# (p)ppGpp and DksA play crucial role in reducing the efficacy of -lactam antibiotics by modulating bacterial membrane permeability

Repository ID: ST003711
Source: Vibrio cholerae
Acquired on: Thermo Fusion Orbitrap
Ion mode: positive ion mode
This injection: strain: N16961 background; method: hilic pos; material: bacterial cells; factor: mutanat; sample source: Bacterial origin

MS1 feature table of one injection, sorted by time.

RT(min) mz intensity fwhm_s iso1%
4.02 992.1009 5.0e3 14 -
4.02 538.1626 4.9e3 14 -
4.05 157.1223 1.8e4 261 -
4.05 170.0964 6.9e3 179 -
4.05 865.5646 6.8e3 60 -
4.05 255.2431 6.5e3 126 -
4.05 502.2648 6.0e3 19 -
4.05 322.1803 5.6e3 28 -
4.05 722.5100 5.2e3 12 -
4.05 226.1590 5.0e3 16 -
4.05 394.3469 5.0e3 46 -
4.08 484.2542 4.5e4 145 -
4.08 288.9277 9.9e3 9 -
4.08 906.3868 9.2e3 58 -
4.08 867.4863 6.7e3 35 -
4.08 169.0374 5.7e3 21 -
4.08 926.3554 5.4e3 30 -
4.08 976.1277 5.1e3 14 -
4.08 99.1169 4.7e3 25 -
4.08 686.2008 4.6e3 35 -
4.11 114.8939 4.3e4 188 -
4.11 246.7840 2.6e4 174 -
4.11 371.3157 1.8e4 248 -
4.11 663.4538 1.7e4 140 42
4.11 845.5959 1.6e4 48 -
4.11 300.2779 1.4e4 21 45
4.11 82.0527 1.3e4 140 -
4.11 248.7814 1.1e4 76 -
4.11 903.4286 1.1e4 41 -
4.11 345.7385 9.9e3 74 -
4.11 421.6684 9.5e3 58 -
4.11 849.5903 8.2e3 39 -
4.11 109.0761 8.2e3 193 -
4.11 222.7960 6.6e3 62 -
4.11 852.5484 6.4e3 30 -
4.11 203.0316 6.1e3 7 -
4.11 444.4049 5.5e3 25 -
4.11 357.2403 5.3e3 58 -
4.11 217.1071 4.3e3 16 -
4.14 136.0216 1.4e4 252 -
4.14 263.1390 1.1e4 28 -
4.14 929.3136 8.4e3 27 -
4.14 899.4342 8.1e3 37 -
4.14 911.3424 6.6e3 34 -
4.14 828.6609 6.4e3 34 -
4.14 298.7257 6.3e3 27 -
4.14 427.3784 6.2e3 112 -
4.14 950.2427 6.0e3 19 -
4.14 323.2987 5.9e3 190 -
4.14 491.2682 5.4e3 27 -
4.14 825.6276 5.3e3 12 -
4.14 931.3109 5.1e3 21 -
4.14 913.3398 4.9e3 11 -
4.17 138.0663 4.9e4 193 13
4.17 121.0397 3.0e4 12 -
4.17 140.0473 1.4e4 12 -
4.17 502.2437 8.4e3 138 -
4.17 495.6011 7.7e3 60 -
4.17 860.5339 6.7e3 28 -
4.17 571.5309 6.1e3 39 -
4.17 888.4156 5.8e3 30 -
4.17 399.2508 5.4e3 16 -
4.17 282.2792 5.3e3 138 -
4.17 894.4072 5.3e3 27 -
4.17 296.7286 4.6e3 30 -
4.17 114.0663 4.4e3 12 -
4.20 282.0487 1.6e4 21 -
4.20 864.5282 1.3e4 57 -
4.20 887.4547 1.1e4 39 -
4.20 347.7358 1.1e4 39 -
4.20 908.3841 8.5e3 46 -
4.20 850.5513 7.2e3 35 -
4.20 316.1756 7.0e3 19 -
4.20 759.2226 6.8e3 105 -
4.20 870.5191 6.7e3 28 -
4.20 829.6218 6.1e3 43 -
4.20 218.1540 5.3e3 71 -
4.20 578.3175 4.8e3 32 -
4.20 776.8162 4.7e3 9 -
4.20 262.1802 4.5e3 21 -
4.23 363.7097 1.5e4 62 -
4.23 485.2577 1.3e4 138 -
4.23 863.5673 1.2e4 41 -
4.23 437.6424 1.0e4 62 -
4.23 904.3897 8.9e3 44 -
4.23 818.6751 7.6e3 60 -
4.23 365.7072 7.5e3 57 -
4.23 855.5787 7.2e3 35 -
4.23 920.3636 6.5e3 12 -
4.23 97.0398 6.4e3 14 -
4.23 892.4100 5.7e3 32 -
4.23 757.8841 5.3e3 18 -
4.23 891.4492 5.2e3 30 -
4.23 107.0704 5.1e3 19 -
4.23 948.2459 4.6e3 21 -
4.26 244.0928 4.1e4 23 12
4.26 880.5022 1.5e4 39 -
4.26 194.1468 1.2e4 252 -
4.26 889.4519 8.6e3 43 -
4.26 924.3581 7.5e3 43 -
4.26 435.6451 7.0e3 44 -
4.26 827.6247 6.8e3 50 -
4.26 273.8032 6.2e3 46 -
4.26 806.6952 5.4e3 62 -
4.26 297.1212 5.2e3 12 -
4.26 98.0602 4.6e3 34 -
4.26 159.1129 4.5e3 19 -
4.29 333.3000 3.2e4 257 -
4.29 318.7195 2.6e4 115 -
4.29 287.7798 1.6e4 60 -
4.29 213.8472 1.5e4 57 -
4.29 361.7124 1.3e4 67 -
4.29 818.3595 1.1e4 119 -
4.29 116.0529 1.0e4 121 -
4.29 883.4602 9.6e3 35 -
4.29 905.4260 9.1e3 32 -
4.29 901.4315 8.7e3 97 -
4.29 381.2174 7.4e3 117 -
4.29 115.0754 7.0e3 207 -
4.29 915.3361 6.9e3 9 -
4.29 157.0123 6.1e3 16 -
4.29 306.3003 5.4e3 50 -
4.29 453.1675 4.8e3 16 -
4.29 374.6556 4.5e3 14 -
4.32 123.0792 3.0e4 161 -
4.32 202.1438 1.7e4 27 -
4.32 188.8252 1.7e4 167 -
4.32 175.0900 1.6e4 16 -
4.32 758.2219 9.4e3 131 -
4.32 309.2466 6.4e3 213 -
4.32 297.9048 6.3e3 9 -
4.32 922.3606 6.2e3 23 -
4.32 254.9668 6.2e3 25 -
4.32 330.0599 6.1e3 7 -
4.32 839.6045 5.7e3 57 -
4.32 236.9153 5.1e3 34 -
4.35 322.2952 2.8e4 259 -
4.35 368.2415 7.9e3 140 -
4.35 452.3219 7.9e3 190 -
4.35 223.9722 7.8e3 9 -
4.35 844.6349 7.8e3 37 -
4.35 910.3815 6.8e3 23 -
4.35 556.2754 6.7e3 96 -
4.35 890.4126 6.2e3 30 -
4.35 372.3190 6.1e3 19 -
4.35 158.0635 5.4e3 11 -
4.35 907.4236 5.1e3 27 -
4.35 952.2400 5.0e3 23 -
4.35 925.3190 5.0e3 25 -
4.35 912.3779 4.6e3 23 -
4.38 260.7609 4.7e4 174 -
4.38 338.6880 3.3e4 174 -
4.38 353.2224 2.9e4 144 33
4.38 139.9148 2.5e4 57 -
4.38 446.2386 1.7e4 136 -
4.38 271.8059 9.5e3 64 -
4.38 302.7456 9.3e3 32 -
4.38 372.2494 8.5e3 16 -
4.38 439.6398 7.2e3 51 -
4.38 945.2871 4.8e3 14 -
4.38 510.3275 4.3e3 21 -
4.41 490.2648 1.6e4 151 -
4.41 289.7772 1.5e4 60 -
4.41 239.1866 1.1e4 16 -
4.41 534.2912 1.1e4 138 -
4.41 564.3380 8.3e3 154 -
4.41 306.2428 6.7e3 179 -
4.41 349.7333 6.3e3 46 -
4.41 876.5076 5.7e3 25 -
4.41 134.0635 5.5e3 46 -
4.41 306.2720 5.3e3 64 -
4.41 200.1839 5.2e3 21 -
4.41 764.3489 5.2e3 23 -
4.41 224.7932 5.0e3 32 -
4.41 569.5335 5.0e3 28 -
4.44 320.7167 3.7e4 126 -
4.44 186.8283 2.6e4 177 -
4.44 264.7554 2.4e4 133 -
4.44 184.1332 1.6e4 18 -
4.44 340.6855 1.2e4 126 -
4.44 610.1844 1.2e4 165 -
4.44 170.8544 9.6e3 123 -
4.44 430.2437 9.3e3 151 -
4.44 869.4836 7.8e3 48 -
4.44 419.6711 6.8e3 51 -
4.44 513.5724 6.4e3 48 -
4.44 511.1942 5.7e3 41 -
4.44 306.7399 5.5e3 50 -
4.44 493.6038 5.1e3 23 -
4.44 825.6276 5.1e3 21 -
4.44 104.9924 4.7e3 21 -
4.44 267.1720 4.3e3 25 -
4.47 158.1540 4.3e4 21 -
4.47 158.0964 6.9e3 129 -
4.49 754.9258 3.7e4 12 -
4.49 756.9230 3.0e4 14 -
4.49 735.9935 2.5e4 25 -
4.49 730.0024 1.4e4 27 -
4.49 222.0972 1.2e4 21 -
4.49 219.1340 1.1e4 27 -
